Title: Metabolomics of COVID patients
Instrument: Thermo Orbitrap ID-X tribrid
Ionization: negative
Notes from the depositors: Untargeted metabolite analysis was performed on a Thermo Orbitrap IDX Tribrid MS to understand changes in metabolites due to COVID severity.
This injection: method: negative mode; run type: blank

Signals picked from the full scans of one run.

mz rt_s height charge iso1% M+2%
420.832 62 1.2e5 - - -
158.890 62 2.9e4 - - -
513.917 62 2.0e4 - - -
353.849 62 1.4e4 - - -
146.920 63 7.0e4 - - -
116.924 63 3.2e4 - - -
326.847 63 3.1e4 - - -
100.931 63 7.4e5 - - -
145.928 64 4.0e5 - - -
68.994 64 1.9e5 - - -
75.007 64 1.5e5 - - -
370.000 64 6.5e4 - - -
103.918 64 3.1e4 - - -
187.885 65 1.4e4 - - -
114.932 66 1.7e5 - - -
100.924 66 1.3e5 - - -
158.890 66 2.9e4 - - -
142.926 66 2.1e4 - - -
100.933 67 1.8e4 - - -
235.926 67 1.7e4 - - -
208.927 68 1.6e4 - - -
424.809 68 4.6e4 1 13 -
322.879 69 1.7e4 - - -
100.931 70 7.7e5 - - -
241.887 71 2.0e4 - - -
114.932 71 1.7e5 - - -
262.845 71 2.4e4 - - -
324.851 71 2.0e4 - - -
235.927 71 1.5e4 - - -
353.848 71 1.4e4 - - -
350.850 73 4.1e4 - - -
75.007 73 1.3e5 - - -
482.801 73 2.1e4 - - -
261.845 74 1.8e5 - - -
114.932 74 1.7e5 - - -
184.912 74 6.2e4 - - -
352.846 74 3.2e5 - - -
378.770 74 3.3e4 - - -
278.847 74 3.0e4 - - -
241.877 74 2.6e4 - - -
119.929 74 2.1e4 - - -
114.932 76 1.7e5 - - -
215.062 77 2.9e4 - - -
100.924 78 1.3e5 - - -
116.923 79 2.5e4 - - -
158.890 80 2.9e4 - - -
368.001 80 7.6e4 - - -
350.866 80 1.7e4 - - -
353.848 80 1.5e4 - - -
235.928 80 1.4e4 - - -
100.933 81 1.8e4 - - -
418.853 81 1.4e4 - - -
115.918 82 1.3e5 1 13 -
75.007 82 1.1e5 - - -
233.942 82 9.2e4 - - -
218.977 82 5.6e4 - - -
301.927 82 1.9e4 - - -
217.856 82 1.8e4 - - -
228.937 82 1.4e4 - - -
157.008 83 6.7e4 - - -
283.923 83 1.9e4 - - -
356.823 83 7.0e4 - - -
418.836 84 1.6e4 - - -
370.000 85 6.7e4 - - -
144.920 85 4.2e5 - - -
96.968 85 7.3e4 - - -
114.932 86 1.7e5 - - -
118.924 86 1.2e5 - - -
367.002 86 9.0e4 - - -
68.994 87 1.1e5 - - -
369.853 87 1.7e4 - - -
439.918 87 1.4e4 - - -
100.932 87 7.7e5 - - -
101.932 87 9.5e4 - - -
130.941 88 1.5e4 - - -
173.867 89 3.6e4 - - -
114.932 90 1.7e5 - - -
98.937 90 3.9e4 - - -
100.931 90 7.9e5 - - -
116.929 91 4.2e4 - - -
235.928 91 1.7e4 - - -
99.925 91 2.7e4 - - -
235.926 91 1.5e4 - - -
100.931 93 7.8e5 - - -
116.924 93 2.7e4 - - -
370.000 94 5.9e4 - - -
114.932 96 1.8e5 - - -
102.930 96 2.2e4 - - -
339.877 96 1.5e4 - - -
158.890 98 2.9e4 - - -
112.985 98 2.2e4 - - -
100.933 98 1.7e4 - - -
291.877 99 3.5e4 - - -
446.756 99 2.3e4 - - -
259.850 99 1.9e4 - - -
112.985 99 1.7e4 - - -
114.932 101 1.8e5 - - -
75.007 101 1.4e5 - - -
100.931 102 7.9e5 - - -
97.929 102 5.9e4 - - -
268.862 102 2.4e4 - - -
99.925 103 3.4e4 - - -
158.890 103 2.7e4 - - -
353.848 103 1.4e4 - - -
114.932 105 1.8e5 - - -
68.994 105 8.2e4 - - -
100.931 105 7.7e5 - - -
100.924 105 1.2e5 - - -
370.000 106 5.6e4 - - -
100.924 107 1.2e5 - - -
116.928 107 7.3e4 - - -
146.920 107 6.8e4 - - -
311.826 107 4.2e4 - - -
235.927 107 1.6e4 - - -
437.839 107 1.5e4 - - -
427.849 109 1.4e4 - - -
100.932 109 7.3e5 - - -
114.949 109 8.8e4 - - -
329.831 109 6.3e4 - - -
158.889 109 2.5e4 - - -
100.931 110 7.7e5 - - -
75.007 110 1.6e5 - - -
145.920 110 4.6e4 - - -
353.848 110 1.4e4 - - -
114.932 110 1.7e5 - - -
100.924 110 1.3e5 - - -
105.017 110 5.6e4 - - -
75.007 111 1.6e5 - - -
89.024 112 2.9e4 - - -
112.985 112 2.0e4 - - -
370.000 112 5.5e4 - - -
315.857 113 1.8e4 - - -
235.928 113 1.4e4 - - -
99.925 113 3.0e4 - - -
235.925 113 1.7e4 - - -
304.907 114 3.3e4 - - -
359.863 114 2.5e4 - - -
100.932 114 7.2e5 - - -
116.928 115 7.3e4 - - -
158.890 118 2.3e4 - - -
253.949 120 1.5e4 - - -
119.905 120 2.9e4 - - -
158.890 120 2.3e4 - - -
235.939 121 3.4e4 - - -
225.911 121 3.3e4 - - -
281.944 121 3.1e4 - - -
136.860 121 1.4e4 - - -
134.862 122 2.8e4 - - -
271.915 122 2.4e4 - - -
205.835 122 2.2e5 - - -
134.892 122 1.6e5 - - -
136.889 123 4.4e4 - - -
182.893 123 1.5e4 - - -
135.892 123 1.5e4 - - -
78.957 123 1.0e5 - - -
215.882 123 7.2e4 - - -
370.000 123 6.3e4 - - -
132.865 123 4.8e4 - - -
217.879 123 4.2e4 - - -
263.883 123 3.3e4 - - -
163.894 123 3.0e4 - - -
218.869 123 2.3e4 - - -
220.866 123 1.7e4 - - -
235.927 123 1.4e4 - - -
261.886 124 4.3e4 - - -
251.858 125 7.3e4 - - -
197.804 125 6.0e5 - - -
116.929 125 4.0e4 - - -
153.865 125 2.7e4 - - -
155.862 125 1.6e4 - - -
255.852 126 2.4e4 - - -
346.794 126 1.8e4 - - -
299.821 126 1.5e4 - - -
191.862 126 1.4e4 - - -
253.855 126 7.7e4 - - -
99.924 127 7.5e5 - - -
199.894 127 2.3e4 - - -
400.775 127 1.7e4 - - -
277.870 128 1.6e4 - - -
181.834 128 4.1e4 - - -
179.836 128 2.9e4 - - -
180.896 129 2.5e4 - - -
410.803 129 3.0e4 - - -
213.884 130 1.6e4 - - -
132.915 130 1.5e4 - - -
99.924 130 7.2e5 - - -
197.808 130 2.0e4 - - -
159.857 130 1.9e4 - - -
189.865 130 1.6e4 - - -
229.869 131 7.7e4 - - -
324.757 131 1.5e4 - - -
197.798 131 1.5e4 - - -
185.880 132 4.3e4 - - -
137.896 132 2.4e4 - - -
223.834 132 2.3e4 - - -
316.725 132 1.8e4 - - -
255.816 132 9.2e4 - - -
342.817 132 6.5e4 - - -
94.923 132 4.8e4 - - -
199.895 132 2.9e4 - - -
